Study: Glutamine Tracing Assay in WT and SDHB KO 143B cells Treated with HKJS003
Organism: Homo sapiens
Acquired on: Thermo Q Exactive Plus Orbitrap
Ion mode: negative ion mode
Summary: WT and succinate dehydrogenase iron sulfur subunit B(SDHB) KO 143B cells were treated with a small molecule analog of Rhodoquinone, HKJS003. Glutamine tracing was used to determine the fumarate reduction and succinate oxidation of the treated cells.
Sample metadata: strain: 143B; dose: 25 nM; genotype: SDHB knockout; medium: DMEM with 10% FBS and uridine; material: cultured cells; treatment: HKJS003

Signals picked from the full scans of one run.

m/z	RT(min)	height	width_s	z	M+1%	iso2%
133.065	7.06	4.8e4	22	-	-	-
126.055	7.08	7.9e4	55	-	-	-
122.071	7.08	6.9e4	27	-	-	-
206.163	7.08	6.3e4	20	-	-	-
204.913	7.08	5.4e4	10	-	-	-
228.932	7.11	9.4e4	12	-	-	-
122.966	7.11	8.7e4	19	-	-	-
99.044	7.11	5.8e4	14	-	-	-
194.939	7.13	9.3e4	15	-	-	-
162.040	7.13	6.7e4	10	-	-	-
155.107	7.13	6.6e4	33	-	-	-
130.094	7.13	5.4e4	13	-	-	-
242.052	7.16	3.7e5	10	-	-	-
220.007	7.16	1.2e5	13	1	17	-
206.046	7.16	6.3e4	15	-	-	-
139.014	7.16	5.8e4	23	-	-	-
491.233	7.16	5.2e4	13	1	28	-
97.028	7.16	5.0e4	29	-	-	-
505.249	7.16	4.7e4	10	1	27	-
71.013	7.18	3.0e5	17	-	-	-
153.016	7.18	1.2e5	10	-	-	-
199.133	7.18	8.0e4	53	-	-	-
115.029	7.18	7.4e4	16	-	-	-
159.102	7.18	5.8e4	29	-	-	-
126.019	7.18	5.1e4	9	-	-	-
254.105	7.18	4.8e4	14	-	-	-
76.003	7.20	2.0e5	12	-	-	-
117.020	7.20	2.0e5	12	-	-	-
94.003	7.20	1.7e5	9	-	-	-
149.054	7.20	9.5e4	29	-	-	-
158.054	7.20	8.5e4	6	-	-	-
315.094	7.20	7.6e4	9	-	-	-
119.043	7.20	7.2e4	9	-	-	-
171.077	7.20	6.7e4	13	-	-	-
123.030	7.20	6.4e4	7	-	-	-
187.073	7.20	5.8e4	9	-	-	-
121.059	7.20	5.8e4	9	-	-	-
141.066	7.20	5.4e4	9	-	-	-
99.008	7.20	5.1e4	20	-	-	-
168.049	7.20	4.7e4	15	-	-	-
344.102	7.20	4.7e4	9	-	-	-
113.023	7.23	3.4e5	20	-	-	-
113.060	7.23	5.5e4	6	-	-	-
383.115	7.23	5.2e4	19	-	-	-
257.819	7.23	9.9e4	6	-	-	-
322.083	7.25	1.3e5	10	-	-	-
255.822	7.25	9.6e4	6	-	-	-
125.023	7.25	5.9e4	22	-	-	-
83.013	7.25	5.1e4	28	-	-	-
173.092	7.28	2.7e5	17	-	-	-
240.089	7.28	1.3e5	17	-	-	-
335.050	7.28	9.6e4	8	-	-	-
165.005	7.28	7.5e4	12	-	-	-
128.971	7.28	6.6e4	6	-	-	-
99.044	7.28	5.0e4	9	-	-	-
224.979	7.28	6.6e4	7	-	-	-
221.997	7.28	6.6e4	7	-	-	-
366.109	7.30	3.5e5	12	-	-	-
143.034	7.30	1.5e5	17	-	-	-
167.836	7.30	1.3e5	9	-	-	-
167.057	7.30	9.3e4	28	-	-	-
293.010	7.30	5.4e4	12	-	-	-
199.098	7.30	5.2e4	10	-	-	-
258.982	7.31	3.5e5	11	1	3	104
161.045	7.32	3.5e5	17	-	-	-
199.804	7.32	2.5e5	14	-	-	-
102.055	7.32	1.6e5	139	-	-	-
166.012	7.32	1.4e5	14	-	-	-
171.831	7.32	1.0e5	19	-	-	-
170.832	7.32	9.4e4	14	-	-	-
168.835	7.32	7.2e4	10	-	-	-
74.961	7.32	5.3e4	7	-	-	-
251.128	7.32	5.3e4	12	-	-	-
172.829	7.32	5.0e4	6	-	-	-
124.039	7.32	4.9e4	10	-	-	-
136.891	7.35	2.4e5	32	-	-	-
310.062	7.35	2.3e5	12	-	-	-
119.034	7.35	9.9e4	16	-	-	-
284.030	7.35	8.2e4	8	-	-	-
136.862	7.35	6.2e4	9	-	-	-
285.034	7.35	5.6e4	9	-	-	-
378.098	7.37	2.5e5	7	1	14	-
305.045	7.37	2.5e5	13	1	15	-
169.833	7.37	1.8e5	16	-	-	-
471.079	7.37	1.1e5	7	1	19	-
144.029	7.37	9.8e4	7	-	-	-
135.894	7.37	9.1e4	30	-	-	-
209.787	7.37	7.6e4	7	-	-	-
168.017	7.37	7.3e4	9	-	-	-
195.033	7.37	6.2e4	9	-	-	-
119.946	7.37	6.2e4	17	-	-	-
231.100	7.37	5.0e4	4	-	-	-
420.917	7.37	4.8e4	10	-	-	-
329.153	7.38	7.9e4	27	1	14	-
470.083	7.38	5.5e4	7	-	-	-
318.010	7.40	2.1e5	9	-	-	-
196.062	7.40	1.5e5	6	-	-	-
117.019	7.40	1.4e5	7	-	-	-
191.057	7.40	1.3e5	10	-	-	-
203.057	7.40	9.5e4	9	-	-	-
211.001	7.40	9.4e4	13	-	-	-
191.019	7.40	9.2e4	32	-	-	-
205.052	7.40	8.6e4	10	-	-	-
141.030	7.40	7.6e4	12	-	-	-
254.882	7.40	6.1e4	6	-	-	-
74.992	7.40	4.8e4	10	-	-	-
316.981	7.40	4.7e4	4	-	-	-
360.011	7.40	1.9e5	7	-	-	-
362.957	7.40	9.0e4	9	-	-	-
438.985	7.40	8.4e4	7	1	22	-
369.121	7.40	4.9e4	7	-	-	-
209.934	7.42	3.7e5	16	-	-	-
303.002	7.42	2.6e5	9	1	5	39
201.088	7.42	1.1e5	12	-	-	-
253.121	7.42	9.2e4	43	-	-	-
212.928	7.42	9.2e4	9	-	-	-
188.093	7.42	8.3e4	19	-	-	-
284.115	7.42	7.3e4	9	-	-	-
202.803	7.42	6.9e4	16	-	-	-
185.046	7.42	6.6e4	7	-	-	-
84.019	7.42	5.7e4	6	-	-	-
182.046	7.42	5.4e4	9	-	-	-
364.954	7.42	5.3e4	9	-	-	-
252.066	7.42	4.7e4	6	-	-	-
78.958	7.45	3.2e5	6	-	-	-
168.831	7.45	2.5e5	22	-	-	-
138.874	7.45	2.3e5	12	-	-	-
192.051	7.45	2.0e5	9	-	-	-
136.877	7.45	1.9e5	12	-	-	-
154.946	7.45	1.7e5	20	-	-	-
406.903	7.45	1.6e5	19	1	29	15
211.931	7.45	1.5e5	12	-	-	-
252.055	7.45	1.5e5	9	-	-	-
146.863	7.45	8.9e4	23	-	-	-
289.909	7.45	8.5e4	20	-	-	-
207.012	7.45	7.9e4	17	-	-	-
426.995	7.45	6.3e4	9	-	-	-
232.094	7.45	6.3e4	19	-	-	-
290.906	7.45	6.2e4	20	-	-	-
140.872	7.45	6.0e4	6	-	-	-
239.004	7.45	5.8e4	13	-	-	-
145.086	7.45	5.1e4	26	-	-	-
304.016	7.45	4.8e4	23	-	-	-
338.966	7.45	1.7e5	6	1	22	62
349.017	7.45	9.5e4	7	-	-	-
383.143	7.45	7.2e4	23	1	18	51
152.883	7.47	2.7e5	26	-	-	-
311.094	7.47	2.6e5	17	-	-	-
313.909	7.47	2.6e5	18	-	-	-
145.061	7.47	2.5e5	12	-	-	-
329.923	7.47	2.1e5	17	-	-	-
233.924	7.47	1.9e5	19	-	-	-
174.946	7.47	1.8e5	17	-	-	-
200.806	7.47	1.4e5	23	-	-	-
284.775	7.47	9.0e4	9	-	-	-
244.167	7.47	8.9e4	9	-	-	-
302.990	7.47	8.5e4	6	-	-	-
154.880	7.47	7.3e4	19	-	-	-
304.987	7.47	4.7e4	7	-	-	-
306.077	7.47	2.9e5	17	-	-	-
336.899	7.49	3.5e5	17	1	27	14
169.097	7.49	3.3e5	19	-	-	-
114.030	7.49	3.0e5	13	-	-	-
150.886	7.49	2.2e5	26	-	-	-
97.003	7.49	2.1e5	13	-	-	-
266.804	7.49	1.5e5	12	-	-	-
140.046	7.49	1.4e5	13	-	-	-
259.921	7.49	1.3e5	17	-	-	-
132.019	7.49	9.7e4	7	-	-	-
137.046	7.49	9.3e4	12	-	-	-
335.903	7.49	8.8e4	17	-	-	-
135.067	7.49	8.7e4	13	-	-	-
190.892	7.49	8.3e4	12	-	-	-
369.128	7.49	8.2e4	13	-	-	-
134.942	7.49	6.9e4	6	-	-	-
286.772	7.49	6.3e4	17	-	-	-
213.078	7.49	5.9e4	6	-	-	-
146.058	7.49	5.8e4	6	-	-	-
397.159	7.49	5.5e4	20	-	-	-
253.093	7.49	5.0e4	13	-	-	-
272.795	7.49	4.8e4	13	-	-	-
309.087	7.49	4.8e4	17	-	-	-
155.910	7.52	3.0e5	19	-	-	-
157.907	7.52	2.2e5	19	-	-	-
193.013	7.52	1.8e5	12	-	-	-
108.901	7.52	1.5e5	22	-	-	-
132.945	7.52	1.3e5	17	-	-	-
234.922	7.52	1.3e5	19	-	-	-
144.865	7.52	1.3e5	22	-	-	-
362.027	7.52	9.3e4	16	-	-	-
286.048	7.52	9.1e4	6	-	-	-
371.009	7.52	9.0e4	16	1	15	-
116.003	7.52	8.9e4	17	-	-	-
389.020	7.52	8.4e4	13	1	14	-
307.073	7.52	7.6e4	17	-	-	-
208.845	7.52	7.4e4	26	-	-	-
346.879	7.52	6.4e4	14	-	-	-
311.042	7.52	5.2e4	13	-	-	-
268.914	7.52	5.0e4	12	-	-	-
441.001	7.52	6.5e4	14	-	-	-
